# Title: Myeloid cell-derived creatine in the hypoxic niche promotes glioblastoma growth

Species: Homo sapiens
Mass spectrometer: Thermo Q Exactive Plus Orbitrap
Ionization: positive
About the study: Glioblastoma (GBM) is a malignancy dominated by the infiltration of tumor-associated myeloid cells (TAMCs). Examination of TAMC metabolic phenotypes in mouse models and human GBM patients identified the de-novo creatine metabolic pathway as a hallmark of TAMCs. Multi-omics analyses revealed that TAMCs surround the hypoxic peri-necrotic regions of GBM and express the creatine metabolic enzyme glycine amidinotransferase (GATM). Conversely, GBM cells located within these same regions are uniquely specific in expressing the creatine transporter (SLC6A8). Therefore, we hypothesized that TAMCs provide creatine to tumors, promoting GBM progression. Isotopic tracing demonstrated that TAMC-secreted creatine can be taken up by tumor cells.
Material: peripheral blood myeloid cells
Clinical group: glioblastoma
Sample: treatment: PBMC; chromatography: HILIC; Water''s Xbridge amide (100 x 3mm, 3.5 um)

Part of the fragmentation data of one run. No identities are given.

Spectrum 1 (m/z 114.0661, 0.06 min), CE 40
86.0712; 158 | 114.0661; 1000

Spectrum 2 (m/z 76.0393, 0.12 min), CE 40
54.1042; 682 | 58.0653; 1000 | 58.8371; 675 | 76.0390; 757

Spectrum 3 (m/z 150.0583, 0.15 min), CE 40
56.0496; 948 | 61.0106; 340 | 98.0899; 360 | 104.0527; 1000

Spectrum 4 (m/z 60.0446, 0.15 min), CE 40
58.5295; 1000

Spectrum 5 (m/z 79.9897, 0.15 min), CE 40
53.4601; 1000

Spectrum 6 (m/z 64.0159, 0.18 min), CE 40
60.7046; 1000 | 64.0179; 979

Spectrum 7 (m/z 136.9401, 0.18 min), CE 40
51.9833; 996 | 58.6307; 960 | 60.4551; 875 | 65.2625; 1000 | 82.3413; 997

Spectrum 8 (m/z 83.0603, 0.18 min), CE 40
54.7643; 330 | 54.8528; 261 | 56.0496; 1000 | 59.0589; 291 | 65.8395; 310

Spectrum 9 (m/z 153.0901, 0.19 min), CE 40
59.0606; 1000

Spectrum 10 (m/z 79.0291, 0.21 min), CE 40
52.0185; 1000 | 79.0288; 128

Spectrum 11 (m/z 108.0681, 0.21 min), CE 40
65.0103; 931 | 68.7482; 1000 | 77.0808; 824 | 86.2291; 880 | 101.5828; 818 | 105.7834; 981

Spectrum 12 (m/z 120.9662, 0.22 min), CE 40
57.6013; 775 | 60.7509; 878 | 69.1247; 888 | 78.2684; 1000 | 89.7219; 922

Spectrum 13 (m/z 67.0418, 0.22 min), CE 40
51.8903; 605 | 54.8254; 573 | 58.4604; 581 | 63.8915; 582 | 67.0418; 1000

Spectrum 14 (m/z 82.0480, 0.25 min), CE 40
54.0342; 712 | 55.0009; 424 | 55.0375; 1000 | 82.0482; 821

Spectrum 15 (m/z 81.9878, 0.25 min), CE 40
53.1405; 311 | 54.0342; 415 | 54.5710; 299 | 55.0374; 1000 | 59.7357; 294

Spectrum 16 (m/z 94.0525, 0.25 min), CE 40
51.6223; 675 | 52.0184; 749 | 53.0260; 1000 | 59.7718; 650 | 61.2479; 710 | 78.7619; 646 | 79.7470; 957

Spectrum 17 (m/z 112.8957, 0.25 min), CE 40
58.0655; 107 | 65.0674; 106 | 71.9593; 122 | 112.8957; 1000

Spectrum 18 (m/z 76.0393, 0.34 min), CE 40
58.0653; 1000 | 61.0126; 331 | 61.5038; 338 | 62.7291; 444 | 66.1402; 343 | 72.2568; 365 | 72.3454; 346

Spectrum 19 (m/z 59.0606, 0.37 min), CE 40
55.4295; 1000

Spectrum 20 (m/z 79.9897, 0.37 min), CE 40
68.5848; 1000 | 71.2179; 989

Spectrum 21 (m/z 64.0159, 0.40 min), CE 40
50.6147; 863 | 61.8881; 1000

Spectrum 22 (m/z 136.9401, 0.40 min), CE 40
65.7918; 809 | 67.3778; 769 | 70.2457; 798 | 78.2031; 1000 | 104.6623; 784

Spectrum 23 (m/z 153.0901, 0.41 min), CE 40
59.0606; 1000

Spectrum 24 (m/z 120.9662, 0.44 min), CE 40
50.4667; 729 | 50.6611; 657 | 55.8655; 757 | 66.4508; 789 | 115.7023; 1000 | 117.1413; 882

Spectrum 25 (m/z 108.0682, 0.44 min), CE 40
57.1667; 867 | 57.8196; 980 | 64.8506; 970 | 81.8167; 1000 | 88.7150; 994

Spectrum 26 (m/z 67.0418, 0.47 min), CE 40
54.7502; 532 | 58.6848; 551 | 67.0418; 1000

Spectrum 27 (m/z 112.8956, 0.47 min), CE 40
85.0757; 218 | 102.0380; 120 | 112.8956; 1000

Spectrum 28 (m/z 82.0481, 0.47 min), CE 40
54.0341; 548 | 55.0374; 1000 | 77.6644; 336 | 82.0482; 667

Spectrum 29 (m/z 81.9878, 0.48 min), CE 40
51.1707; 318 | 54.0341; 439 | 55.0374; 1000 | 56.6196; 271 | 57.3143; 292

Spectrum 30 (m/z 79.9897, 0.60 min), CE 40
62.9836; 761 | 70.3386; 692 | 70.3983; 824 | 70.7927; 1000

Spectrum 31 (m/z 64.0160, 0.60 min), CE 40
50.0773; 464 | 50.3415; 532 | 52.4953; 583 | 53.0217; 660 | 53.4904; 595 | 53.9676; 621 | 55.3924; 582 | 55.6975; 679 | 55.8898; 573 | 56.0787; 532 | 56.6799; 717 | 57.8244; 604 | 58.2628; 544 | 59.0392; 530 | 59.5577; 659 | 60.5346; 602 | 60.8542; 511 | 61.1626; 621 | 61.7474; 584 | 64.0182; 1000

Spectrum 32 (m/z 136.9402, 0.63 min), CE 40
50.6803; 687 | 77.6153; 773 | 108.4743; 895 | 113.4073; 1000 | 120.0330; 873

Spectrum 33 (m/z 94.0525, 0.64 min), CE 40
53.0263; 1000 | 54.0341; 981 | 60.0638; 706

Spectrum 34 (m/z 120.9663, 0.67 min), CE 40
52.7189; 865 | 59.7655; 808 | 75.7810; 1000 | 85.4785; 934 | 88.4761; 973 | 95.6406; 980 | 110.4058; 936

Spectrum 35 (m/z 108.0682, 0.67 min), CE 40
50.0226; 900 | 72.4320; 931 | 77.7656; 936 | 99.6331; 1000

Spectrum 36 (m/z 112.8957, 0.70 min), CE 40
70.0653; 106 | 112.8955; 1000

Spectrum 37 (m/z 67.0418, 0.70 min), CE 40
55.5663; 416 | 56.5150; 415 | 57.8747; 396 | 60.3403; 433 | 67.0416; 1000

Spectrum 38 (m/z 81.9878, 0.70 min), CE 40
55.0312; 314 | 55.0374; 1000 | 66.0159; 302 | 69.0010; 281

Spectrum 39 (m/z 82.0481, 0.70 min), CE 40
55.0374; 1000 | 66.0370; 335 | 82.0480; 585

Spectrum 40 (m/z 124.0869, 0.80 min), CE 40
83.0603; 30 | 124.0869; 1000
